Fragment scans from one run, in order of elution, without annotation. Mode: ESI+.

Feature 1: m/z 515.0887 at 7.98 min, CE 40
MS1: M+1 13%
[90.9772, 13]; [142.9386, 30]; [217.9033, 4]; [217.9288, 12]; [226.9516, 2];
[300.9512, 4]; [311.1263, 100]; [312.1296, 3]; [379.1137, 52]; [447.1026, 12]

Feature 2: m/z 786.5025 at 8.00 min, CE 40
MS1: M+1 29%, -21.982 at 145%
[86.0969, 26]; [124.9376, 38]; [125.0002, 20]; [184.0734, 100]; [185.0769, 18];
[214.1508, 27]; [300.9673, 8]; [461.2033, 46]; [463.2176, 39]; [786.4949, 50]

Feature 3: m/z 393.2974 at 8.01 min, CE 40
[64.9777, 42]; [81.0701, 34]; [110.0713, 100]; [156.0760, 34]; [300.9713, 34];
[361.2334, 41]; [377.7608, 64]

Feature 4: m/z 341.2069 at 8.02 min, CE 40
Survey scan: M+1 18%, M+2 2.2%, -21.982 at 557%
[62.9824, 7]; [90.9772, 1]; [155.0380, 2]; [217.0006, 2]; [296.2952, 1];
[309.1729, 7]; [323.1960, 10]; [324.1975, 1]; [327.1840, 11]; [341.2061, 100]

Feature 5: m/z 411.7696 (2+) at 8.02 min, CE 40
[86.0970, 68]; [125.0002, 26]; [163.0155, 22]; [215.0942, 24]; [319.1946, 100];
[321.2100, 45]; [337.2051, 71]; [339.2208, 79]; [502.3302, 58]; [504.3445, 61]

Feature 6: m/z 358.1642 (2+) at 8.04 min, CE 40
[131.0016, 13]; [147.0310, 19]; [149.0124, 11]; [156.0362, 12]; [216.0925, 7];
[257.1428, 15]; [275.1527, 13]; [277.1379, 14]; [320.2564, 9]; [358.1642, 100]

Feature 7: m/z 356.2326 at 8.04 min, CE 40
[73.0476, 31]; [90.9772, 90]; [91.0579, 28]; [220.9348, 52]; [286.0111, 13];
[288.9223, 67]; [300.9599, 17]; [320.2568, 100]; [321.2607, 12]; [356.2299, 24]

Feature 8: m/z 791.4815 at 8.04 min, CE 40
[124.9377, 8]; [176.9932, 6]; [198.9745, 100]; [300.9594, 19]; [325.2126, 4];
[437.2014, 4]; [461.2083, 5]; [511.2897, 4]; [535.2916, 5]; [710.0543, 6]

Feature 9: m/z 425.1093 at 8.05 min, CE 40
[81.0703, 2]; [90.9771, 47]; [165.0911, 10]; [207.0637, 2]; [220.9347, 27];
[281.1363, 6]; [288.9220, 38]; [300.9603, 6]; [365.1934, 24]; [425.1107, 100]

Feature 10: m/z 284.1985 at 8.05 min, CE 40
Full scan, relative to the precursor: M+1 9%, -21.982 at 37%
[57.0706, 8]; [60.0450, 6]; [69.0706, 11]; [71.0862, 6]; [80.9482, 8];
[81.0706, 11]; [83.0860, 6]; [84.9603, 6]; [95.0856, 11]; [284.1997, 100]

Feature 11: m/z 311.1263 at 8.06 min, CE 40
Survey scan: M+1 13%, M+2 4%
[81.0703, 1]; [84.9602, 1]; [91.0580, 1]; [95.0858, 1]; [142.9386, 40];
[225.0418, 1]; [279.2323, 2]; [300.9565, 1]; [311.1265, 100]

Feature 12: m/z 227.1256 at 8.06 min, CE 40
[69.0706, 1]; [90.9771, 100]; [158.9643, 18]; [192.1837, 1]; [210.1935, 1];
[227.1256, 18]

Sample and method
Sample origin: Triticum aestivum
Mass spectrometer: Thermo Q Exactive HF-X Orbitrap
Sample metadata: method: positive polarity, C18; material: grain; extract: 80% methanol; strain: Zhoumai 22; sample source: wheat grains; cultivar: ZM22
Data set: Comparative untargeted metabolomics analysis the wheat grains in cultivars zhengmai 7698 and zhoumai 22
